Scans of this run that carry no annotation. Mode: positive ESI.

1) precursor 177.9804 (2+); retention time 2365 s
195.9908 6
177.9805 46
172.9753 7
160.0453 4
159.9700 14
154.9646 50
153.9806 39
136.9777 6
136.9541 13
135.9701 73
133.9908 27
118.9673 100
100.9567 5
95.9512 5
88.0215 7
77.9407 4
59.9304 4

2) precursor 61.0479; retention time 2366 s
61.0479 100
61.0416 18

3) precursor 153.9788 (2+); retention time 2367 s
171.9896 6
166.9840 3
153.9792 11
148.9735 100
135.9701 3
130.9629 74
127.9996 9
112.9522 3
109.9890 34
94.9673 5
88.9524 5
86.9730 11
76.9567 4
70.9418 7
68.9626 26
53.9394 2

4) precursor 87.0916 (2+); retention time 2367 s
90.9477 2
87.0917 100
72.9371 4
70.0652 56
59.0606 4
59.0494 5

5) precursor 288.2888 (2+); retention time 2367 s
282.9195 42
282.8940 7
272.1823 9
271.2629 57
264.9088 48
260.2437 7
247.9064 15
245.3482 7
240.9090 100
229.8956 29
222.8985 72
214.1573 7
203.9585 7
196.8730 6
193.4602 6
178.9933 6
177.7890 7
168.3187 6
149.2793 7
138.9087 6
100.4971 6
98.3719 6
83.0856 6
82.0668 6
74.1557 5
70.8641 5
57.0700 7
54.5896 6

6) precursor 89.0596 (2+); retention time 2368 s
107.2946 3
106.5304 2
104.8873 3
97.9498 3
96.5841 3
89.0596 100
87.0040 6
72.0807 3
72.0444 11
71.0685 5
65.0465 2
63.2041 3
58.0290 19
57.0558 2
55.9347 2
55.3791 2
53.2981 2
52.4228 2
51.3749 2
50.6913 2

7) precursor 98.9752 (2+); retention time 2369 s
116.9858 44
98.9753 48
71.0492 3
56.9651 100

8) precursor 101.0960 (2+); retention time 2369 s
119.0189 6
84.0444 3
83.0491 3
72.0808 5
60.0446 7
59.0606 28
59.0494 8
57.0702 100
56.0498 6
55.0545 31
53.0025 7

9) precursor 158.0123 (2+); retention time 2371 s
175.9850 4
170.9796 6
153.0069 3
152.9690 38
134.9964 23
134.9584 8
131.9953 8
116.9858 41
116.9718 100
98.9753 46
93.9559 6
75.9452 4
57.9350 7
56.9650 2

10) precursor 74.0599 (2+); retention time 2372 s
74.0600 100
57.0337 34
56.0497 12

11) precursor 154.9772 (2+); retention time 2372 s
172.9878 3
167.9823 9
154.9769 3
149.9718 100
131.9613 72
113.9505 3
109.1011 5
81.0698 2
71.9402 2
69.9610 11
67.0543 9

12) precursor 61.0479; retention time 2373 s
61.0480 100
61.0416 18

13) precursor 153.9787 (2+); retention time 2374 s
171.9893 5
166.9840 4
153.9795 9
148.9734 100
135.9701 2
130.9629 64
127.9996 9
112.9520 2
109.9890 32
94.9674 6
88.9523 4
86.9730 11
76.9567 3
70.9418 5
68.9626 24

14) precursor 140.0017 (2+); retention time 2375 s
153.0072 6
134.9964 58
116.9858 100
116.9718 21
98.9753 99
56.9650 14

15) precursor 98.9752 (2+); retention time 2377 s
116.9858 43
98.9753 46
71.0492 2
56.9651 100

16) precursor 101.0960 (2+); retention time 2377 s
119.0189 6
84.0444 2
83.0491 3
72.0808 5
60.0446 8
59.0606 28
59.0494 7
57.0701 100
56.0497 6
55.0545 31
53.0025 6

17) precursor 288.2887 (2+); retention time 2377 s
282.9196 47
271.2626 36
264.9083 38
255.6891 6
247.9061 12
240.9089 100
234.2078 6
229.8952 8
227.3294 6
222.8982 49
205.3741 5
199.8494 5
199.1104 5
192.4922 6
161.8897 7
154.8526 5
138.2338 6
123.5506 5
107.8872 5
96.2967 4
74.1911 5
71.0856 9
69.0699 5
58.5418 4
57.0700 6
56.4256 5
56.1104 5
55.9470 4

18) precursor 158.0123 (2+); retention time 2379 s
175.9850 4
170.9797 6
153.0070 3
152.9691 39
134.9964 22
134.9586 9
131.9954 9
116.9858 43
116.9719 100
98.9753 45
93.9559 7
75.9453 4
57.9350 8
56.9650 3

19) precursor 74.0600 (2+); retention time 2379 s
74.0600 100
57.0338 36
56.0498 13

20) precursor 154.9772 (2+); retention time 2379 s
172.9877 3
167.9823 8
154.9774 3
149.9719 100
131.9613 75
113.9506 4
109.1012 6
95.0854 2
81.0699 3
69.9610 11
67.0543 9
55.0545 2

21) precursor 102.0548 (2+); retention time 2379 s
102.0549 21
84.0443 33
74.0600 5
60.0446 10
58.0735 6
57.0702 6
56.0498 100

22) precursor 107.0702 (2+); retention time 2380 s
123.5148 3
91.0542 7
89.0597 100
80.5364 2
79.0543 3
77.7050 3
75.3003 3
74.6931 2
73.5160 3
73.1619 2
72.4729 2
70.2429 2
66.3424 3
65.1252 2
63.0442 6
62.8202 2
60.8786 2
60.2647 2
58.0229 2
56.0273 2
55.4544 2

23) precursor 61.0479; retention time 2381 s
61.0479 100
61.0416 17

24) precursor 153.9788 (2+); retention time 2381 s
171.9894 7
166.9841 2
153.9793 12
148.9735 100
135.9700 2
130.9629 64
127.9996 9
109.9890 27
94.9674 7
88.9523 5
86.9731 10
76.9567 2
70.9418 5
68.9626 24

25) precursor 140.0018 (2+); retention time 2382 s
153.0071 8
134.9964 54
116.9859 97
116.9719 23
98.9753 100
56.9651 18

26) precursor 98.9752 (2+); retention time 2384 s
116.9859 42
98.9753 50
71.0492 3
57.9351 2
56.9651 100

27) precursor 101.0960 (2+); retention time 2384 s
119.0189 6
84.0444 3
83.0490 3
72.0808 4
60.0446 6
59.0606 29
59.0494 8
57.0701 100
56.0498 7
55.0545 33
53.0025 7

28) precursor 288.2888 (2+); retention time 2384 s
282.9203 33
271.9173 6
271.2629 33
264.9089 38
260.0246 7
248.3926 6
247.9065 9
240.9088 100
229.8957 25
222.8986 54
221.5980 6
209.7133 5
159.5043 7
156.1390 6
154.9235 6
138.1748 6
123.8363 7
120.4258 6
116.1062 6
110.6488 6
103.0753 6
101.9852 5
98.1597 6
82.1850 6
69.0699 6
65.1941 5
53.9778 5
50.9473 5

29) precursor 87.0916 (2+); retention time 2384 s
90.9477 4
87.0916 100
72.9371 3
70.0652 57
59.0606 4
59.0494 4

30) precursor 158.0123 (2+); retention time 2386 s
175.9849 4
170.9797 6
153.0069 3
152.9691 38
134.9964 25
134.9585 10
131.9953 9
116.9858 39
116.9718 100
98.9753 48
93.9558 7
75.9453 4
57.9350 7
56.9650 3

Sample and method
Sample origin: Mus musculus
Mass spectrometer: Thermo Exactive Plus Orbitrap
Time: 9 h
Treatment: cystine starvation plus LPS
Method: HILIC, positive mode
Genotype: wild type
Material: bone marrow-derived macrophages
Run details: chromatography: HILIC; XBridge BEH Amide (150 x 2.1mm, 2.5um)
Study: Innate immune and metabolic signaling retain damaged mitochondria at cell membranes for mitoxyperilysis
